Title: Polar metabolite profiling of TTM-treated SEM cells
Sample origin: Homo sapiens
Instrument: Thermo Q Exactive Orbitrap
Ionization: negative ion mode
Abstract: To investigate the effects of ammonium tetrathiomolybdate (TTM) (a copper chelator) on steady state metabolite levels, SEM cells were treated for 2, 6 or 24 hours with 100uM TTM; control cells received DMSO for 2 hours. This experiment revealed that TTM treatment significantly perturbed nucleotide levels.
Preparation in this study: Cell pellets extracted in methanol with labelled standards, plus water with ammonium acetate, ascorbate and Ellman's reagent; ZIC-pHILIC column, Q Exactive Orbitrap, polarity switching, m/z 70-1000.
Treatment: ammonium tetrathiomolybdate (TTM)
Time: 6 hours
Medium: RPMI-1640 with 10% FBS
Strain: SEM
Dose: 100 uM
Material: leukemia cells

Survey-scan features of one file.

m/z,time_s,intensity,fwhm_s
227.128,103,3.9e5,28
243.087,103,3.5e5,54
267.123,103,2.8e5,17
367.212,103,2.6e5,13
271.118,103,2.5e5,37
726.545,103,2.3e5,40
524.917,103,2.2e5,15
98.024,103,2.0e5,18
333.091,104,3.1e6,25
165.040,104,1.6e6,22
289.101,104,7.0e5,25
211.097,104,5.8e5,31
728.561,104,4.5e5,59
582.341,104,4.0e5,25
155.107,104,3.5e5,32
149.009,104,2.8e5,9
300.153,104,2.7e5,15
125.097,104,2.5e5,15
478.292,104,2.4e5,30
295.155,104,2.1e5,27
255.087,104,2.0e5,25
192.048,105,3.2e6,23
745.559,105,4.5e5,62
757.097,105,2.9e5,9
498.288,105,2.7e5,20
802.562,105,2.7e5,28
791.544,105,2.4e5,7
673.483,105,2.3e5,24
250.144,105,2.1e5,47
96.009,105,2.0e5,46
777.566,105,1.9e5,18
848.605,106,1.9e6,74
227.092,106,1.5e6,31
135.945,106,1.1e6,192
165.092,106,6.5e5,46
167.107,106,5.6e5,17
269.102,106,5.1e5,14
181.087,106,3.0e5,65
717.527,106,2.0e5,20
747.038,108,3.8e5,13
243.179,108,3.0e5,12
753.565,108,2.9e5,38
591.942,108,2.5e5,25
744.556,110,1.1e6,80
235.121,110,3.1e5,38
283.191,110,2.8e5,32
209.118,110,2.3e5,27
135.971,110,2.1e5,23
350.983,111,4.1e5,16
808.669,112,2.0e5,13
226.013,113,2.9e5,16
458.968,115,2.4e5,25
221.081,115,2.4e5,55
873.607,115,2.1e5,20
354.961,116,2.8e5,16
639.899,117,4.9e5,28
426.936,117,2.0e5,43
448.306,117,2.0e5,15
850.611,118,3.5e5,77
873.672,119,2.1e5,58
212.011,121,5.2e5,29
241.108,121,4.0e5,33
214.009,121,2.0e5,25
457.053,123,1.2e6,16
221.045,123,1.2e6,28
279.044,123,1.1e6,29
596.961,123,7.6e5,25
344.026,123,2.4e5,27
228.095,123,2.0e5,13
143.107,124,1.6e6,35
323.034,124,4.9e5,29
413.063,124,2.2e5,14
182.037,124,2.1e5,21
195.905,124,2.0e5,12
199.993,124,2.0e5,16
194.905,125,1.2e6,19
242.176,125,1.1e6,27
393.980,125,5.0e5,16
199.097,125,3.3e5,42
257.102,125,2.0e5,29
201.113,126,4.6e5,39
109.040,126,2.7e5,5
197.996,127,5.8e5,17
209.045,127,5.3e5,49
561.969,127,2.4e5,19
295.898,127,1.9e5,15
129.092,128,1.2e6,28
261.097,128,2.6e5,44
203.092,130,4.5e5,46
213.113,130,4.0e5,22
272.883,130,3.0e5,58
231.087,130,2.6e5,51
147.020,131,2.1e6,6
299.040,131,9.9e5,17
312.054,131,5.0e5,14
297.025,131,4.8e5,15
178.983,132,4.5e5,12
212.019,132,4.2e5,23
175.097,132,4.0e5,10
245.102,132,3.0e5,31
106.041,133,8.0e5,12
171.102,134,1.3e6,51
187.097,134,6.8e5,20
183.102,134,4.3e5,53
74.025,134,2.1e5,21
183.049,134,1.9e5,8
529.996,135,3.1e5,15
526.164,137,2.8e5,15
91.030,137,2.2e5,40
115.076,138,2.2e6,20
127.984,138,4.7e5,12
423.026,138,4.0e5,16
423.019,138,2.6e5,12
199.975,139,3.4e6,14
239.055,139,2.9e6,15
126.995,139,1.8e6,15
141.982,139,1.5e6,14
125.987,139,1.2e6,15
196.025,139,8.5e5,38
322.907,139,6.7e5,49
143.979,139,5.3e5,15
155.071,139,5.2e5,21
208.025,139,4.7e5,61
334.050,139,3.6e5,17
71.890,139,3.4e5,19
148.987,139,3.2e5,14
193.025,139,2.0e5,10
152.035,140,1.5e6,19
129.055,140,1.5e6,23
246.034,140,7.4e5,14
167.048,140,6.8e5,15
140.035,140,5.9e5,20
178.985,140,4.9e5,9
169.087,140,4.7e5,72
199.061,140,3.7e5,15
199.009,140,3.3e5,12
320.034,140,2.8e5,16
154.063,140,2.4e5,12
160.896,141,3.3e5,14
116.907,142,1.1e6,15
118.904,142,9.2e5,16
162.894,142,3.3e5,14
362.992,142,3.0e5,88
120.901,142,2.9e5,12
149.993,142,2.6e5,13
120.045,142,2.0e5,14
454.317,145,1.4e6,65
490.880,145,7.6e5,50
242.066,145,5.6e5,19
165.996,145,3.7e5,58
325.165,145,3.0e5,32
172.957,146,9.0e5,75
151.040,146,8.3e5,51
225.076,146,7.0e5,23
172.025,146,4.5e5,15
369.046,146,4.0e5,23
162.992,146,2.2e5,52
169.014,147,1.2e6,25
131.071,147,9.3e5,19
329.051,147,8.1e5,31
149.000,147,4.3e5,43
149.993,147,3.7e5,14
138.056,147,2.8e5,15
435.032,147,2.0e5,21
195.066,148,4.3e5,20
237.040,148,3.3e5,60
306.966,148,2.2e5,22
192.066,150,8.7e5,19
149.035,150,3.0e5,10
136.016,150,2.4e5,24
429.022,150,2.3e5,20
240.051,152,1.6e6,43
396.947,152,1.3e6,54
129.019,152,1.2e6,16
196.061,152,8.4e5,21
364.060,152,5.5e5,22
261.936,153,1.2e6,15
215.019,153,1.0e6,21
172.991,153,4.0e5,9
198.954,153,3.5e5,72
323.033,153,2.4e5,12
774.546,153,2.2e5,10
91.022,154,1.8e6,21
307.959,154,2.7e5,54
222.977,154,2.0e5,9
126.011,155,9.0e5,15
128.010,155,2.6e5,60
284.023,156,3.9e5,19
345.082,156,2.2e5,12
83.014,157,1.3e6,17
151.005,157,5.8e5,61
482.348,157,3.0e5,76
742.953,157,2.3e5,22
508.012,157,2.2e5,14
186.040,158,6.9e5,17
213.076,158,2.7e5,50
179.034,158,2.7e5,54
154.947,158,2.6e5,67
207.029,160,6.2e5,19
147.020,161,3.5e6,69
161.989,161,2.4e6,70
147.056,161,2.3e6,15
220.018,161,2.2e6,68
239.019,161,1.1e6,17
407.001,161,1.0e6,16
136.040,161,9.7e5,24
245.066,161,9.4e5,19
327.035,161,6.7e5,25
219.041,161,5.4e5,16
225.003,161,4.8e5,12
258.920,161,4.5e5,74
179.988,161,4.4e5,73
252.051,161,3.7e5,36
208.061,161,2.8e5,29
427.289,161,2.5e5,47
767.544,161,2.5e5,12
325.056,161,2.4e5,42
277.056,161,2.4e5,31
265.035,161,2.3e5,28
182.988,161,2.2e5,64
255.087,161,2.1e5,9
136.994,162,2.1e6,80
224.020,162,6.1e5,38
455.320,162,4.3e5,49
397.947,162,3.8e5,20
268.046,162,2.4e5,25
327.072,162,2.3e5,37
198.012,162,2.2e5,17
135.045,162,2.2e5,51
294.061,162,2.0e5,36
337.056,162,2.0e5,6
241.035,163,2.0e6,14
211.024,163,8.6e5,27
226.072,163,8.2e5,28
190.054,163,8.0e5,14
178.984,163,6.2e5,53
297.025,163,5.3e5,13
418.035,163,4.1e5,10
148.987,163,3.7e5,13
121.983,163,3.4e5,44
280.046,163,2.4e5,46
235.024,163,2.1e5,42
206.046,163,2.0e5,39
194.045,164,2.0e6,14
261.061,164,8.2e5,15
105.019,164,7.6e5,43
179.991,164,4.8e5,60
178.014,164,2.2e5,21
224.986,164,2.0e5,56
315.035,164,2.0e5,9
270.061,165,2.3e6,27
255.050,165,1.8e6,16
201.040,165,4.8e5,43
108.045,165,3.9e5,25
238.035,165,3.8e5,59
149.993,165,3.2e5,25
185.009,165,3.0e5,12
159.029,165,2.8e5,10
118.030,165,2.1e5,41
157.014,167,7.7e5,14
468.952,167,5.9e5,34
148.989,167,2.5e5,9
291.072,167,2.1e5,16
582.990,168,4.3e5,15
336.898,168,2.0e5,34
165.019,169,2.6e6,23
254.066,169,1.2e6,20
359.001,169,1.1e6,17
150.056,169,3.3e5,25
322.050,169,3.2e5,15
213.004,169,2.7e5,17
295.045,169,2.2e5,62
256.054,169,2.1e5,19
109.029,169,2.0e5,30
182.045,170,2.8e6,19
154.998,170,1.9e6,30
199.024,170,1.6e6,23
192.030,170,7.2e5,16
453.024,170,6.9e5,16
111.008,170,5.6e5,24
389.009,170,5.2e5,24
164.035,170,2.8e5,57
254.030,170,2.6e5,21
189.040,171,1.5e6,14
353.049,171,7.8e5,15
82.030,171,6.3e5,14
171.066,171,3.0e5,79
178.051,172,8.4e5,22
210.077,172,4.2e5,12
126.019,172,3.9e5,24
150.019,172,2.7e5,36
134.061,172,2.0e5,14
426.286,174,8.3e5,47
154.051,174,7.9e5,22
141.019,174,5.5e5,48
180.030,174,4.7e5,51
265.046,174,3.4e5,16
98.025,174,3.0e5,38
415.006,174,2.9e5,16
355.067,174,2.5e5,18
166.022,174,2.2e5,15
226.035,175,1.4e6,17
225.040,175,8.2e5,53
222.040,175,6.9e5,42
350.045,175,5.1e5,22
359.062,175,4.1e5,27
197.045,175,3.6e5,38
91.030,175,2.1e5,27
283.082,175,2.1e5,12
259.045,176,2.0e6,18
198.040,176,1.2e6,17
137.024,176,8.8e5,17
181.050,176,6.2e5,20
178.985,176,5.6e5,17
122.024,176,5.5e5,52
181.014,176,4.2e5,21
110.024,176,4.1e5,22
267.050,176,3.5e5,39
328.013,176,3.3e5,18
310.002,176,3.2e5,20
148.989,176,2.7e5,7
266.066,176,2.3e5,39
202.035,177,7.0e5,14
127.040,177,4.9e5,32
311.040,178,3.4e5,39
173.045,178,2.6e5,35
95.025,178,2.2e5,17
173.018,178,2.0e5,50
250.035,178,2.0e5,51
210.040,179,1.2e6,60
213.040,179,1.1e6,20
462.898,179,7.4e5,25
139.051,179,5.4e5,24
297.061,179,5.0e5,30
253.035,179,4.9e5,46
480.890,179,4.6e5,17
347.098,179,3.5e5,17
187.061,179,2.8e5,20
312.072,179,2.7e5,23
285.025,179,2.1e5,12
287.040,180,1.3e6,17
315.072,180,3.7e5,23
133.994,180,2.9e5,67
227.056,180,2.7e5,39
209.056,180,2.3e5,21
139.040,182,7.6e5,30
167.035,182,6.7e5,33
317.051,182,4.3e5,21
123.020,182,3.4e5,15
233.066,182,2.3e5,14
264.051,182,2.3e5,46
123.045,182,2.3e5,38
153.019,182,2.2e5,37
197.056,182,2.1e5,12
461.907,183,2.0e6,22
135.056,183,1.5e6,13
296.077,183,2.2e5,17
176.038,183,2.2e5,12
223.979,183,1.9e5,52
122.007,184,3.6e6,31
152.971,184,2.4e6,24
183.029,184,1.7e6,15
124.040,184,8.9e5,22
273.061,184,8.3e5,20
168.966,184,8.2e5,18
234.061,184,6.5e5,16
142.051,184,6.1e5,16
469.055,184,5.7e5,10
211.061,184,5.3e5,21
458.942,184,5.0e5,17
414.919,184,4.9e5,16
149.000,184,3.6e5,9
118.004,184,3.6e5,99
149.993,184,3.3e5,12
370.929,184,3.2e5,13
236.056,184,2.7e5,38
130.051,184,2.4e5,9
166.998,184,2.3e5,9
341.051,184,2.2e5,30
228.051,185,1.1e6,15
171.029,185,1.1e6,15
260.922,185,9.9e5,29
154.984,185,9.3e5,7
313.056,185,8.7e5,38
167.993,185,8.3e5,13
413.029,185,5.3e5,12
122.995,185,5.0e5,60
178.985,185,4.6e5,10
158.045,185,3.2e5,14
85.029,185,3.1e5,60
287.077,185,2.4e5,16
151.963,186,1.3e6,28
363.108,186,6.2e5,18
366.979,186,5.3e5,16
887.566,186,4.6e5,18
73.029,186,2.6e5,47
410.959,187,3.1e6,18
168.030,187,2.3e6,15
392.985,187,1.7e6,18
231.050,187,1.3e6,17
